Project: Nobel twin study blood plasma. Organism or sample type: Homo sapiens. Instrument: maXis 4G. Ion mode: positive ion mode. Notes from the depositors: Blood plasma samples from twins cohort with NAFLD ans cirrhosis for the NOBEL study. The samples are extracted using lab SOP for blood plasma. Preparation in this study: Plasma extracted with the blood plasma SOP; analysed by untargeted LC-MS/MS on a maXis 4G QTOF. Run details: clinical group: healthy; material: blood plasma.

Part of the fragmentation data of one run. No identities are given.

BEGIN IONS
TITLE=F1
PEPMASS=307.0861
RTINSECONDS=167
108.047 9
120.045 18
129.056 9
143.095 11
145.048 9
176.965 10
179.032 14
184.005 17
186.034 19
193.138 13
196.077 14
204.053 9
225.082 12
237.018 10
241.106 13
244.052 9
269.291 13
307.087 100
END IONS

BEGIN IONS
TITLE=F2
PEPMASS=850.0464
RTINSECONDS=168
80.950 14
182.966 19
185.951 15
257.941 19
267.015 14
273.042 22
403.146 18
405.970 14
484.870 20
488.743 20
569.127 15
571.967 18
582.248 14
583.022 32
588.400 15
804.218 18
807.995 100
847.874 19
END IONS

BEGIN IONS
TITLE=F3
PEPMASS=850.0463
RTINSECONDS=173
127.043 16
167.084 16
167.935 15
211.091 16
227.936 17
228.911 28
287.171 20
298.941 20
313.043 21
410.040 19
413.504 19
468.950 18
501.978 16
531.776 18
558.908 18
676.127 16
807.995 100
809.005 81
END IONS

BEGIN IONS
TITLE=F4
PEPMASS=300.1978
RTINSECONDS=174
81.070 13
84.079 7
99.083 4
102.090 35
123.114 22
159.070 5
184.102 5
184.121 3
190.038 4
193.138 53
202.107 17
206.142 5
214.929 4
216.122 18
233.068 4
234.184 4
235.264 4
300.199 100
END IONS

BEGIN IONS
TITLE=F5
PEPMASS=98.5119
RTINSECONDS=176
78.000 34
85.022 9
87.003 100
88.950 17
90.985 11
92.000 10
96.010 51
END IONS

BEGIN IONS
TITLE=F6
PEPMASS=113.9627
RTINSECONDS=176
86.059 14
90.948 23
97.066 32
108.994 14
113.961 100
END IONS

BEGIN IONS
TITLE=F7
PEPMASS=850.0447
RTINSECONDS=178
193.086 16
202.896 14
208.967 14
254.944 13
330.164 13
369.207 14
385.072 14
428.883 14
460.894 15
538.879 17
609.802 14
678.789 15
683.388 13
762.890 14
808.008 100
808.993 19
846.522 14
850.056 32
END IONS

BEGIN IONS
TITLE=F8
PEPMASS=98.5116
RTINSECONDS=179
77.999 25
79.018 12
85.023 11
87.004 63
96.009 100
97.009 18
END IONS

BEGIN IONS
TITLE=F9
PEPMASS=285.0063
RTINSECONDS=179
81.070 15
117.057 24
131.074 14
132.078 16
143.072 47
143.094 13
146.999 10
155.067 11
163.941 19
169.053 10
205.972 15
209.987 11
223.975 26
224.972 13
225.970 72
265.062 17
265.980 43
267.978 100
END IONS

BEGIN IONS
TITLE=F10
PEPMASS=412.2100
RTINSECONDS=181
104.105 79
160.013 8
184.076 35
185.067 12
194.098 9
203.068 10
217.033 8
220.996 9
248.888 9
248.933 8
270.032 9
316.964 8
320.013 8
336.093 10
364.970 9
375.011 9
393.653 10
412.212 100
END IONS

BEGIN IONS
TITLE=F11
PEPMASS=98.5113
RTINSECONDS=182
77.999 24
80.016 16
87.005 100
88.023 8
90.949 16
96.008 90
96.118 6
END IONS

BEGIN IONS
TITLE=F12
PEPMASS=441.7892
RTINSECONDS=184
81.067 11
132.064 23
162.920 10
186.991 11
191.114 11
195.013 13
202.101 13
227.136 13
247.021 10
267.963 18
275.106 11
289.959 11
299.133 19
325.029 12
342.038 11
359.202 15
409.007 13
441.789 100
END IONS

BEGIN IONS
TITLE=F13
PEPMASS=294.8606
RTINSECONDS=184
81.068 36
102.091 100
103.089 17
110.978 14
123.116 60
124.116 14
143.095 15
159.068 26
168.945 14
193.138 31
202.107 91
216.080 14
216.126 17
217.128 17
222.134 15
225.045 13
234.052 14
284.183 17
END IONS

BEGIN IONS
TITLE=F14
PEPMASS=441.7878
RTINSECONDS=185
102.090 12
115.039 19
123.117 12
202.104 13
227.955 12
229.007 10
255.998 11
275.044 13
310.007 12
315.118 10
320.998 15
332.952 10
334.723 13
342.893 17
354.004 13
356.959 11
418.987 11
441.783 100
END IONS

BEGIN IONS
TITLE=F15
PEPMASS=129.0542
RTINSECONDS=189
82.062 9
84.080 13
101.059 100
110.104 8
129.052 37
END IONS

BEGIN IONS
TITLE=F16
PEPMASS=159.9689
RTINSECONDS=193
84.052 10
88.933 10
95.088 10
100.075 17
101.058 100
102.968 12
115.039 10
115.971 14
116.950 11
117.936 8
129.051 58
129.955 9
131.078 11
131.972 14
141.096 12
141.955 26
149.063 10
151.033 11
END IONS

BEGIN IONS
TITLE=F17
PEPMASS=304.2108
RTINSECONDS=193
85.029 100
95.082 11
98.064 18
112.993 11
124.988 12
144.106 14
149.904 13
164.985 16
167.942 16
193.024 20
216.125 12
219.025 14
226.138 15
231.019 16
237.834 15
239.001 13
279.049 14
304.214 85
END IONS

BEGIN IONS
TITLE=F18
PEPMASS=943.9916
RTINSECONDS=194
82.946 11
179.107 13
292.101 14
307.132 14
322.923 13
336.830 12
342.998 13
360.894 12
406.941 16
525.431 11
546.955 12
565.051 13
587.505 15
723.006 11
806.890 13
807.598 11
838.725 11
943.995 100
END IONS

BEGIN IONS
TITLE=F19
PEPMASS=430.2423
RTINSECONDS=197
123.118 20
124.119 13
159.064 42
177.126 11
204.142 13
210.008 15
210.888 11
216.121 90
235.170 22
253.020 12
255.831 11
286.956 12
303.833 11
307.017 17
340.215 11
374.086 12
428.723 12
430.239 100
END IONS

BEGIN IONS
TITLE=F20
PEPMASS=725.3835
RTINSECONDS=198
158.108 16
159.092 17
173.125 27
179.094 14
240.116 15
253.100 21
302.160 17
374.981 16
405.085 21
447.179 19
481.566 15
524.270 18
531.716 15
555.522 15
559.732 16
657.661 15
670.820 15
725.383 100
END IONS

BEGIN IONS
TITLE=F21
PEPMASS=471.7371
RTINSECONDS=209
86.096 100
87.099 6
110.070 17
132.101 51
159.088 13
165.075 4
195.085 4
245.184 8
246.187 4
296.149 18
297.155 6
306.117 7
316.123 4
324.145 11
341.138 5
397.184 12
397.681 5
453.187 4
END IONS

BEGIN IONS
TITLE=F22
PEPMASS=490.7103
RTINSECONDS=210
110.069 7
138.069 7
191.082 5
206.972 5
209.052 4
267.097 4
278.121 4
291.079 6
291.126 6
314.167 4
325.086 5
349.406 6
352.107 5
378.739 4
422.187 5
424.144 6
434.171 5
490.711 100
END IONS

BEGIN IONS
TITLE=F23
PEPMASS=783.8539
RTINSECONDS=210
129.101 21
171.074 18
244.132 17
324.120 16
326.001 16
353.170 15
395.913 15
425.668 17
490.709 32
564.242 16
568.644 17
583.617 21
591.069 16
591.927 19
600.307 17
645.627 19
750.180 26
783.855 100
END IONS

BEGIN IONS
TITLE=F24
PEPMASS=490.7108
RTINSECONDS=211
86.099 6
110.071 20
130.066 5
159.096 3
170.065 4
202.998 3
239.034 3
268.075 4
273.068 3
299.074 4
327.102 3
330.363 3
354.124 4
407.486 4
475.695 4
481.158 3
481.700 6
490.712 100
END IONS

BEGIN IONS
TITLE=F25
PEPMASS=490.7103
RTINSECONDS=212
172.948 11
224.973 9
228.824 11
249.827 10
283.942 9
320.193 9
322.124 11
325.078 11
327.082 10
328.982 12
339.099 9
381.036 10
398.861 11
418.138 12
434.178 19
437.007 12
470.263 9
490.710 100
END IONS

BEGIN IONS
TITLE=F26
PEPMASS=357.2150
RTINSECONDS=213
123.112 27
124.121 11
140.152 12
141.148 11
143.094 21
152.983 11
159.063 21
160.067 13
177.089 14
202.106 76
216.125 24
250.155 100
286.161 11
292.831 15
330.039 11
339.187 12
345.248 11
357.212 42
END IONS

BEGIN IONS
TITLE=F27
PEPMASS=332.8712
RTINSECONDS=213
84.080 23
123.079 22
123.118 38
126.050 15
143.093 94
145.050 40
153.021 16
190.122 39
193.051 17
202.107 100
216.120 38
227.135 17
250.155 30
258.161 18
261.834 60
262.167 22
284.186 15
295.857 19
END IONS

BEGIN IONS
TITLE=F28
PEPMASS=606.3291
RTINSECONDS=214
110.071 25
130.067 20
158.086 14
225.172 15
242.194 22
256.966 12
377.431 14
379.199 14
398.194 13
406.180 12
407.259 20
432.224 14
475.736 16
476.233 15
491.270 13
505.179 12
604.237 14
606.323 100
END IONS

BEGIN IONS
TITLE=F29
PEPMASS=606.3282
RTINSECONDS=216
84.046 10
131.072 11
175.110 11
223.156 11
228.966 10
253.169 12
298.969 11
315.143 12
321.967 10
343.096 10
420.236 11
451.984 11
461.248 11
484.242 11
502.162 12
541.290 15
543.289 10
606.330 100
END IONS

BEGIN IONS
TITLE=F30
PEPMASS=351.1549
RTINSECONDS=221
127.039 11
134.091 10
136.074 11
143.096 10
146.060 14
149.014 15
149.071 12
163.086 48
164.100 12
179.090 11
190.088 13
191.080 15
206.106 12
216.103 11
233.984 14
249.104 11
281.083 11
351.157 100
END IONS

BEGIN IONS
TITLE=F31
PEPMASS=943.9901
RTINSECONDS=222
126.057 16
169.089 15
215.142 17
369.098 16
383.200 17
429.178 20
466.830 19
543.613 18
567.856 17
671.208 17
682.668 17
744.339 17
751.178 16
780.406 15
813.640 16
853.568 18
909.426 17
943.988 100
END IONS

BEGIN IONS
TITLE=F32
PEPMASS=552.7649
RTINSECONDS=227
82.941 15
86.095 100
115.960 16
132.103 25
191.185 15
205.097 15
245.189 19
249.044 14
274.949 15
278.911 14
292.963 16
378.318 15
408.094 16
417.893 17
445.898 17
478.211 14
507.506 26
515.153 14
END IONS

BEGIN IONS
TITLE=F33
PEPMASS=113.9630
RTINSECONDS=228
84.050 10
90.947 24
96.045 7
99.028 13
99.098 3
100.942 10
100.991 9
113.964 100
END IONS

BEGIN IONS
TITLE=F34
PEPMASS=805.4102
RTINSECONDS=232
130.059 11
159.089 11
285.086 11
316.126 18
323.179 11
340.136 12
341.181 12
368.129 12
481.013 11
510.867 14
543.214 11
548.259 11
565.079 11
632.774 11
674.317 14
675.316 15
677.003 11
805.415 100
END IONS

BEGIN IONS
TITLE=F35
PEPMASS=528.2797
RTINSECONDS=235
86.097 100
110.069 16
132.101 74
166.065 20
201.123 17
223.155 17
245.192 19
251.153 23
332.213 16
385.038 15
397.181 24
406.198 15
426.127 14
440.234 18
454.220 25
457.187 13
519.281 15
528.281 15
END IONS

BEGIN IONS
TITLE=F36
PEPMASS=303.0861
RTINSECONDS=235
119.010 14
123.114 10
145.028 18
148.076 10
152.997 10
153.018 62
177.052 35
220.069 10
226.048 17
228.126 10
229.084 13
241.138 10
242.104 10
245.040 16
251.057 14
263.155 10
281.058 10
303.088 100
END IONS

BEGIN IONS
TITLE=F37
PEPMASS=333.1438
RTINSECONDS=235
143.095 10
144.081 10
148.076 20
174.091 16
188.072 25
191.085 40
199.080 11
210.085 11
215.122 14
216.102 15
217.101 10
231.109 11
243.109 15
255.114 16
269.130 16
271.133 15
331.206 17
333.147 100
END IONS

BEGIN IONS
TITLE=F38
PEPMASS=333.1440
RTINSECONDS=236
173.081 22
174.089 23
182.087 21
188.063 18
191.078 36
211.087 26
212.093 64
215.117 22
216.121 24
231.108 51
250.054 24
255.111 78
256.116 26
301.117 90
302.116 25
315.131 33
331.209 26
333.147 100
END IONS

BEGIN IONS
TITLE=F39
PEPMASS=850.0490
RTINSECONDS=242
167.963 15
245.931 16
260.797 14
344.912 14
362.173 17
445.487 14
452.841 15
509.006 15
593.802 14
619.610 18
647.404 17
655.987 14
665.781 15
675.985 26
684.862 16
705.590 16
808.004 100
809.004 28
END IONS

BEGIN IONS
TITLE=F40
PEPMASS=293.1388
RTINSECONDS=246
170.949 13
183.090 12
194.099 16
196.097 12
211.089 35
225.120 14
227.114 25
241.132 17
258.137 16
268.116 12
272.150 20
279.116 12
281.128 25
283.140 19
285.123 18
286.128 32
287.148 17
293.140 100
END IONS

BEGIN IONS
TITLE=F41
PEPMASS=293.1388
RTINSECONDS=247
125.096 23
153.076 20
173.108 22
182.095 30
199.084 30
209.077 26
211.085 28
213.106 29
223.098 25
225.099 33
226.141 22
227.117 51
236.115 22
270.136 31
283.148 22
286.130 24
287.146 21
293.135 100
END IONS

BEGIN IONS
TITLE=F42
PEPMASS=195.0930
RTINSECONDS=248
89.062 29
91.054 23
98.985 37
99.022 29
119.088 21
132.969 19
135.046 80
136.045 30
138.066 34
149.097 40
154.931 24
168.104 21
170.987 13
172.067 39
173.038 34
177.131 100
180.007 36
190.968 44
END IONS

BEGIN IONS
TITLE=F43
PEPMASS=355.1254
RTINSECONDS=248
140.071 10
165.965 11
195.101 8
201.040 11
247.045 7
255.101 12
256.936 8
279.109 35
280.112 11
297.126 14
301.059 7
306.290 10
316.090 11
320.085 6
323.039 7
323.102 100
324.107 26
353.174 10
END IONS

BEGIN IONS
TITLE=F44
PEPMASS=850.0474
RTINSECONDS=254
83.020 16
367.158 25
372.999 15
410.408 14
440.223 18
441.202 17
473.182 14
476.573 15
560.961 18
569.083 26
573.204 15
641.840 16
775.814 15
797.839 20
808.000 100
808.998 22
809.962 14
850.048 48
END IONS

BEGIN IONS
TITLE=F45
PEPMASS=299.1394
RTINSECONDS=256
133.102 9
139.075 9
166.162 10
201.062 9
225.100 24
225.911 10
227.129 13
239.117 21
243.052 10
249.156 10
250.147 12
252.133 12
257.060 12
257.125 15
258.067 13
271.157 11
283.109 21
299.143 100
END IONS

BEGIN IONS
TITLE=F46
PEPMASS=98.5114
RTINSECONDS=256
76.021 13
77.996 17
87.003 100
96.011 13
96.033 10
97.010 15
END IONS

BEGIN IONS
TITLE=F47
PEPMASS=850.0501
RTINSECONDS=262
207.929 16
261.957 18
301.111 17
324.931 22
379.982 16
400.238 17
491.806 17
610.354 16
655.993 18
672.953 16
697.039 22
711.324 16
727.137 22
768.254 17
774.721 17
807.997 100
833.861 16
850.058 25
END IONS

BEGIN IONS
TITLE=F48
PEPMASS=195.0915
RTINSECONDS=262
105.068 38
130.005 51
135.044 91
138.069 100
140.020 35
154.116 35
163.053 34
182.089 39
188.986 30
END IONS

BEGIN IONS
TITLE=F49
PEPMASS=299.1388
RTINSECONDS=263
83.086 15
98.987 12
105.033 15
114.971 14
121.104 16
125.099 12
146.107 13
155.001 11
156.102 12
166.018 14
179.111 13
180.997 15
212.030 14
253.089 13
253.194 16
257.108 13
271.211 12
299.139 100
END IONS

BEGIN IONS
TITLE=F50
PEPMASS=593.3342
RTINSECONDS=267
164.068 5
212.132 12
225.139 6
285.157 18
286.154 6
299.181 5
331.230 5
343.169 38
344.170 100
345.175 28
429.103 5
466.226 6
469.247 8
470.280 5
489.101 5
544.526 5
591.316 17
593.335 76
END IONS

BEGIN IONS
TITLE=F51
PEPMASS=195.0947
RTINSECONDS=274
83.014 75
93.068 73
98.984 37
99.000 84
115.999 75
135.046 100
137.021 43
137.060 86
139.071 69
150.027 63
151.051 69
152.947 55
152.974 73
172.954 71
177.949 78
186.989 69
END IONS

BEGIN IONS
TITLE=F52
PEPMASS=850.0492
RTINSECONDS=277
153.092 15
181.084 15
197.959 15
222.120 13
235.062 13
275.181 16
318.997 15
454.236 13
498.973 16
553.346 15
596.980 16
784.928 17
807.431 19
808.000 100
808.489 15
808.990 18
846.459 16
850.061 29
END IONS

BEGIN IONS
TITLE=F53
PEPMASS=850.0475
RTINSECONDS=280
129.941 17
146.059 20
157.133 11
167.932 11
211.903 16
245.936 16
267.998 16
462.005 14
471.961 14
533.355 11
635.986 13
645.034 12
675.981 17
743.953 16
808.009 100
809.009 38
844.055 12
850.036 16
END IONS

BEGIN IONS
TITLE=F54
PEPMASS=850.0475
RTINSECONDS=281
159.025 16
175.033 13
195.144 14
196.973 13
212.103 12
273.909 11
362.221 11
399.682 12
425.060 12
459.167 13
473.250 16
480.749 11
541.079 11
621.909 13
660.207 11
667.736 11
808.003 100
850.035 21
END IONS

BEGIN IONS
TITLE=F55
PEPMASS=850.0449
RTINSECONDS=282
110.071 22
212.907 19
228.910 22
239.158 15
243.012 15
276.887 20
283.131 18
328.139 15
348.963 21
396.172 15
442.998 15
520.082 18
576.260 17
604.643 17
727.908 16
808.006 100
808.994 15
843.448 24
END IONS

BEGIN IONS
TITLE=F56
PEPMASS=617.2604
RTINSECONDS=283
125.000 100
125.992 75
182.968 69
184.073 51
245.931 75
247.927 68
254.915 47
267.104 48
269.932 77
287.947 89
318.156 49
394.895 61
415.977 82
476.010 59
477.983 80
478.176 79
479.203 52
480.215 96
END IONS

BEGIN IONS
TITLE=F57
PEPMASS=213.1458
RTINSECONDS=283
84.959 13
97.063 16
122.008 12
125.055 16
125.984 11
129.989 17
131.930 17
139.114 12
144.002 14
149.940 11
151.098 13
167.142 11
167.995 35
171.026 13
174.995 15
194.016 14
195.137 12
213.148 100
END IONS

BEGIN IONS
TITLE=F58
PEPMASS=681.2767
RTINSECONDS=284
140.104 12
169.090 11
201.038 12
204.995 11
212.090 12
212.143 14
213.150 19
225.102 26
253.131 11
262.977 11
299.139 100
300.144 21
353.132 11
429.168 68
430.174 17
452.221 11
503.044 17
585.900 14
END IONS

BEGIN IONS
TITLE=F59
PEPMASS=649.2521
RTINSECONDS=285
114.960 15
142.935 15
243.053 15
267.113 15
283.101 18
299.142 43
313.658 16
325.121 100
327.126 34
340.051 18
410.886 17
452.280 20
477.274 16
505.202 21
519.232 16
578.287 17
616.257 23
631.252 26
END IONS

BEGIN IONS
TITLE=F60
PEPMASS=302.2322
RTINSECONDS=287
85.027 100
121.989 32
153.994 28
159.120 41
164.113 30
164.983 36
180.935 33
183.063 31
193.972 28
197.086 34
208.101 35
240.948 41
241.097 33
243.153 39
270.025 28
276.064 36
281.707 36
287.132 29
END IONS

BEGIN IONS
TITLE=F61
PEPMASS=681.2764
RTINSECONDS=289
153.102 6
204.087 6
224.109 10
225.096 11
243.133 6
267.113 8
271.146 9
299.138 100
300.149 15
369.148 12
396.304 6
405.226 7
429.167 63
430.171 12
491.285 6
649.241 7
650.273 8
681.283 7
END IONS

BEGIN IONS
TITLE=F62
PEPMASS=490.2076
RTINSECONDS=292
112.075 32
113.083 18
141.068 29
169.065 89
198.071 17
201.093 40
205.017 17
229.087 100
241.085 18
280.043 36
284.778 19
313.805 21
314.141 27
314.180 98
315.195 29
330.934 18
488.311 52
490.211 54
END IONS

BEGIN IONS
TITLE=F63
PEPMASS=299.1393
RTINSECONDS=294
102.095 35
115.040 31
123.122 28
130.050 31
139.007 28
144.095 30
149.033 43
179.066 68
193.050 40
196.106 32
215.065 32
221.112 100
226.864 30
231.134 29
240.991 32
247.078 32
272.147 43
285.115 31
END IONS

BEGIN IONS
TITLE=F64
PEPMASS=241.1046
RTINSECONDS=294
112.080 11
112.994 11
113.962 11
128.962 12
140.923 12
141.959 7
157.014 14
163.117 14
165.091 10
181.082 17
183.148 10
192.033 10
193.006 9
199.025 8
202.041 9
211.052 13
217.080 9
241.107 100
END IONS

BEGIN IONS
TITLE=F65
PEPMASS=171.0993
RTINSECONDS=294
81.070 13
125.059 16
128.022 19
132.003 8
147.943 13
148.032 27
148.067 19
150.018 26
153.088 11
153.141 13
163.004 13
163.080 14
165.008 19
171.099 100
END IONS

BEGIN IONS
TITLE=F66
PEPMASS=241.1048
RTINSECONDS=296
80.945 5
82.025 6
97.968 6
124.050 9
158.972 10
181.125 9
186.984 6
193.040 5
198.946 7
202.045 6
219.011 4
223.146 8
225.037 8
230.110 6
241.105 100
END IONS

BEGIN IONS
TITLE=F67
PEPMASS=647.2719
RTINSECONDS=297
118.087 10
158.064 11
240.092 12
241.094 13
253.097 39
299.105 20
299.139 56
301.129 10
313.112 38
315.125 11
325.115 15
329.146 34
330.128 25
331.117 11
629.266 16
632.269 16
644.000 14
647.263 100
END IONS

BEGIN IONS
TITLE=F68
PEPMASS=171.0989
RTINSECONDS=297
110.971 15
111.118 12
115.042 17
125.096 20
131.941 11
142.047 19
148.020 25
149.942 14
151.073 17
165.009 18
171.097 100
END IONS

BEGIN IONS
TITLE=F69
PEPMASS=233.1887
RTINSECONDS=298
79.052 13
106.072 12
115.999 8
119.049 10
119.955 8
125.094 9
131.030 10
152.902 6
171.969 11
175.110 9
186.014 11
189.088 6
202.133 11
207.038 9
214.990 7
217.156 7
231.032 12
233.188 100
END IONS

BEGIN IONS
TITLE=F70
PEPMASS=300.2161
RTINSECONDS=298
76.997 9
80.948 10
100.082 10
107.087 9
128.069 43
130.142 8
135.115 12
142.084 19
158.928 9
165.096 9
175.016 11
178.170 10
188.088 47
232.992 12
254.214 13
269.115 12
298.155 12
300.218 100
END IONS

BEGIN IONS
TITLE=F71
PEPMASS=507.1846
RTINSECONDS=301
154.929 18
172.946 20
183.116 17
195.960 20
213.966 19
232.972 29
234.948 16
343.136 30
355.114 21
363.178 24
425.125 18
443.140 100
444.129 33
448.194 18
459.132 23
461.150 17
484.159 23
507.183 17
END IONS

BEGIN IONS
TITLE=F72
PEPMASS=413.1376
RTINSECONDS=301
142.144 13
142.937 100
149.948 11
159.078 9
163.144 9
214.167 17
251.127 9
254.201 23
271.207 14
272.206 9
300.925 10
315.226 10
328.022 12
352.149 9
353.191 9
373.894 8
395.145 11
413.137 15
END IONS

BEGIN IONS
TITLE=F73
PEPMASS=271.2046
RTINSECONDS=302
79.053 20
109.097 15
113.062 13
119.083 18
122.044 16
133.099 19
146.996 18
155.081 20
171.120 19
173.132 13
182.105 15
186.137 15
213.162 14
214.205 16
221.050 23
253.193 22
254.198 17
271.207 100
END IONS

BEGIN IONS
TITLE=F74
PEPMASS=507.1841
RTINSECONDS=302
149.131 15
154.930 32
177.193 19
195.962 14
271.207 16
293.152 14
334.095 18
342.983 20
344.142 16
362.142 16
407.124 39
425.127 36
441.107 15
443.141 100
444.136 27
459.127 20
461.162 18
484.167 18
END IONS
